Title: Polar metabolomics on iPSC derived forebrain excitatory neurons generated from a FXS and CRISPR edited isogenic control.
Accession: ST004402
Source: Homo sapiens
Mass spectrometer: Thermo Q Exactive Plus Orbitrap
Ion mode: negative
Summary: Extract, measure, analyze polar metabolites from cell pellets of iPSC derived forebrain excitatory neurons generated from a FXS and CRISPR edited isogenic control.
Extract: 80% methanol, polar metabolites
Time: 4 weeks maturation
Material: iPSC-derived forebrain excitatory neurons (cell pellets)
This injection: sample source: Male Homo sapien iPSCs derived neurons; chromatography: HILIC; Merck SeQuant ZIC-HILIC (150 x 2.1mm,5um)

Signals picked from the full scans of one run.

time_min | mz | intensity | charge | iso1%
6.64 | 279.100 | 3.5e4 | - | -
6.64 | 296.127 | 3.4e4 | - | -
6.66 | 132.039 | 9.6e4 | - | -
6.66 | 170.046 | 9.6e4 | - | -
6.66 | 199.081 | 5.8e4 | - | -
6.66 | 186.067 | 4.5e4 | - | -
6.66 | 153.066 | 4.2e4 | - | -
6.66 | 170.081 | 3.4e4 | - | -
6.66 | 289.071 | 3.2e4 | - | -
6.68 | 148.062 | 1.1e5 | - | -
6.68 | 149.035 | 7.7e4 | - | -
6.68 | 219.088 | 7.5e4 | - | -
6.68 | 220.083 | 6.9e4 | - | -
6.68 | 215.056 | 6.7e4 | - | -
6.68 | 190.061 | 6.0e4 | - | -
6.68 | 149.054 | 5.9e4 | - | -
6.68 | 100.003 | 5.7e4 | - | -
6.68 | 119.035 | 5.4e4 | - | -
6.68 | 134.054 | 5.0e4 | - | -
6.68 | 164.065 | 4.9e4 | - | -
6.68 | 259.130 | 4.9e4 | - | -
6.68 | 137.071 | 4.4e4 | - | -
6.68 | 168.077 | 4.3e4 | - | -
6.68 | 104.034 | 4.1e4 | - | -
6.68 | 244.120 | 4.1e4 | - | -
6.68 | 185.154 | 3.7e4 | - | -
6.68 | 226.092 | 3.4e4 | - | -
6.68 | 238.870 | 3.3e4 | - | -
6.71 | 155.035 | 1.5e5 | - | -
6.71 | 211.073 | 1.4e5 | - | -
6.71 | 205.073 | 1.1e5 | - | -
6.71 | 253.117 | 1.1e5 | - | -
6.71 | 142.040 | 1.1e5 | - | -
6.71 | 104.024 | 9.2e4 | - | -
6.71 | 197.083 | 8.4e4 | - | -
6.71 | 177.041 | 8.1e4 | - | -
6.71 | 215.093 | 7.7e4 | - | -
6.71 | 207.088 | 5.6e4 | - | -
6.71 | 84.019 | 5.5e4 | - | -
6.71 | 126.030 | 5.5e4 | - | -
6.71 | 95.060 | 5.4e4 | - | -
6.71 | 189.089 | 5.4e4 | - | -
6.71 | 144.045 | 5.3e4 | - | -
6.71 | 71.012 | 5.2e4 | - | -
6.71 | 135.038 | 4.8e4 | - | -
6.71 | 195.067 | 4.6e4 | - | -
6.71 | 214.109 | 4.3e4 | - | -
6.71 | 123.901 | 4.2e4 | - | -
6.71 | 164.057 | 4.1e4 | - | -
6.71 | 84.044 | 3.7e4 | - | -
6.71 | 216.052 | 3.6e4 | - | -
6.71 | 139.014 | 3.6e4 | - | -
6.73 | 187.097 | 1.3e5 | - | -
6.73 | 141.066 | 5.7e4 | - | -
6.73 | 116.030 | 4.8e4 | - | -
6.73 | 112.050 | 4.6e4 | - | -
6.73 | 171.113 | 4.5e4 | - | -
6.73 | 243.088 | 3.9e4 | - | -
6.73 | 72.008 | 3.9e4 | - | -
6.73 | 197.093 | 3.2e4 | - | -
6.76 | 227.093 | 4.5e4 | - | -
6.76 | 123.038 | 3.3e4 | - | -
6.76 | 245.115 | 3.2e4 | - | -
6.80 | 243.100 | 1.3e5 | - | -
6.80 | 311.169 | 1.2e5 | - | -
6.80 | 229.084 | 1.2e5 | - | -
6.80 | 223.073 | 1.2e5 | - | -
6.80 | 255.100 | 1.1e5 | - | -
6.80 | 115.029 | 1.0e5 | - | -
6.80 | 201.089 | 8.4e4 | - | -
6.80 | 211.097 | 8.3e4 | - | -
6.80 | 165.018 | 8.0e4 | - | -
6.80 | 227.104 | 7.5e4 | - | -
6.80 | 103.998 | 6.5e4 | - | -
6.80 | 226.109 | 6.2e4 | - | -
6.80 | 282.111 | 6.2e4 | - | -
6.80 | 288.022 | 5.2e4 | - | -
6.80 | 141.020 | 4.4e4 | - | -
6.80 | 176.093 | 4.3e4 | - | -
6.80 | 221.067 | 4.0e4 | - | -
6.80 | 212.039 | 3.8e4 | - | -
6.80 | 297.153 | 3.7e4 | - | -
6.80 | 270.100 | 3.7e4 | - | -
6.80 | 228.016 | 3.7e4 | - | -
6.80 | 254.116 | 3.5e4 | - | -
6.80 | 280.132 | 3.4e4 | - | -
6.80 | 223.039 | 3.4e4 | - | -
6.80 | 292.096 | 3.3e4 | - | -
6.80 | 248.079 | 3.1e4 | - | -
6.83 | 251.101 | 2.3e5 | 1 | 11
6.83 | 95.979 | 1.4e5 | - | -
6.83 | 132.029 | 9.2e4 | - | -
6.83 | 260.013 | 9.0e4 | - | -
6.83 | 154.048 | 8.7e4 | - | -
6.83 | 135.970 | 8.3e4 | - | -
6.83 | 306.120 | 8.1e4 | 1 | 7
6.83 | 199.033 | 6.5e4 | - | -
6.83 | 187.081 | 6.2e4 | - | -
6.83 | 132.867 | 6.1e4 | - | -
6.83 | 238.095 | 5.6e4 | - | -
6.83 | 188.023 | 5.1e4 | - | -
6.83 | 192.066 | 5.0e4 | - | -
6.83 | 140.985 | 4.8e4 | - | -
6.83 | 106.048 | 4.8e4 | - | -
6.83 | 291.094 | 4.2e4 | - | -
6.83 | 151.039 | 3.5e4 | - | -
6.83 | 185.154 | 3.4e4 | - | -
6.85 | 152.001 | 2.2e5 | - | -
6.85 | 114.050 | 1.5e5 | - | -
6.85 | 114.018 | 1.5e5 | - | -
6.85 | 192.087 | 9.8e4 | - | -
6.85 | 114.048 | 7.5e4 | - | -
6.85 | 139.006 | 7.5e4 | - | -
6.85 | 168.033 | 6.1e4 | - | -
6.85 | 130.050 | 4.7e4 | - | -
6.85 | 136.039 | 3.7e4 | - | -
6.85 | 194.056 | 3.5e4 | - | -
6.87 | 114.059 | 2.4e5 | - | -
6.87 | 116.059 | 1.6e5 | - | -
6.87 | 114.094 | 9.1e4 | - | -
6.87 | 172.046 | 7.0e4 | - | -
6.87 | 173.957 | 6.3e4 | - | -
6.87 | 272.078 | 5.3e4 | - | -
6.87 | 99.007 | 5.0e4 | - | -
6.87 | 220.101 | 4.9e4 | - | -
6.87 | 174.954 | 4.1e4 | - | -
6.87 | 285.077 | 3.7e4 | - | -
6.87 | 340.104 | 3.4e4 | - | -
6.90 | 154.946 | 2.4e5 | - | -
6.90 | 146.965 | 2.3e5 | - | -
6.90 | 128.009 | 1.8e5 | - | -
6.90 | 96.976 | 8.9e4 | - | -
6.90 | 157.086 | 5.2e4 | - | -
6.90 | 236.105 | 5.1e4 | - | -
6.90 | 285.039 | 3.6e4 | - | -
6.90 | 325.144 | 5.6e4 | 1 | 12
6.92 | 254.015 | 7.4e4 | - | -
6.92 | 203.013 | 7.0e4 | - | -
6.92 | 339.094 | 5.6e4 | - | -
6.92 | 124.039 | 4.1e4 | - | -
6.92 | 254.105 | 4.0e4 | - | -
6.92 | 134.054 | 3.9e4 | - | -
6.92 | 106.036 | 3.4e4 | - | -
6.92 | 224.057 | 3.2e4 | - | -
6.95 | 102.055 | 1.4e5 | - | -
6.95 | 115.052 | 1.3e5 | - | -
6.95 | 105.018 | 1.1e5 | - | -
6.95 | 165.091 | 9.5e4 | - | -
6.95 | 317.112 | 9.0e4 | 1 | 9
6.95 | 142.998 | 7.8e4 | - | -
6.95 | 200.023 | 7.2e4 | - | -
6.95 | 173.008 | 5.7e4 | - | -
6.95 | 97.003 | 5.6e4 | - | -
6.95 | 107.049 | 3.5e4 | - | -
6.95 | 427.086 | 4.2e4 | 1 | 14
6.97 | 383.123 | 2.7e5 | 1 | 22
6.97 | 265.044 | 2.2e5 | 1 | 11
6.97 | 354.032 | 1.3e5 | 1 | 9
6.97 | 391.155 | 1.1e5 | 1 | 21
6.97 | 405.105 | 8.4e4 | 1 | 24
6.97 | 114.094 | 7.7e4 | - | -
6.97 | 163.039 | 7.0e4 | - | -
6.97 | 138.022 | 5.2e4 | - | -
6.97 | 300.026 | 4.8e4 | - | -
6.97 | 170.081 | 4.5e4 | - | -
6.97 | 236.124 | 3.7e4 | - | -
6.97 | 166.017 | 3.6e4 | - | -
6.97 | 404.105 | 3.3e4 | - | -
6.99 | 242.041 | 1.5e5 | 1 | 5
6.99 | 269.099 | 4.7e4 | - | -
6.99 | 127.075 | 3.7e4 | - | -
7.02 | 122.024 | 5.7e4 | - | -
7.02 | 341.109 | 4.5e4 | - | -
7.02 | 301.077 | 7.8e4 | 1 | 9
7.04 | 114.060 | 1.2e5 | - | -
7.04 | 136.014 | 4.4e4 | - | -
7.04 | 132.867 | 4.3e4 | - | -
7.04 | 234.099 | 3.9e4 | - | -
7.04 | 150.055 | 3.6e4 | - | -
7.04 | 419.155 | 3.6e4 | - | -
7.04 | 172.992 | 3.3e4 | - | -
7.07 | 197.083 | 7.0e4 | - | -
7.07 | 308.013 | 6.6e4 | - | -
7.07 | 212.057 | 6.1e4 | - | -
7.07 | 181.051 | 5.9e4 | - | -
7.07 | 187.081 | 4.8e4 | - | -
7.07 | 215.056 | 4.7e4 | - | -
7.07 | 164.057 | 4.5e4 | - | -
7.07 | 214.109 | 4.1e4 | - | -
7.07 | 141.020 | 3.8e4 | - | -
7.07 | 139.014 | 3.7e4 | - | -
7.07 | 186.066 | 3.5e4 | - | -
7.07 | 185.154 | 3.3e4 | - | -
7.09 | 214.073 | 2.2e5 | - | -
7.09 | 117.020 | 1.6e5 | - | -
7.09 | 114.019 | 1.5e5 | - | -
7.09 | 169.051 | 1.3e5 | - | -
7.09 | 253.086 | 1.2e5 | 1 | 17
7.09 | 182.046 | 9.8e4 | - | -
7.09 | 115.014 | 9.4e4 | - | -
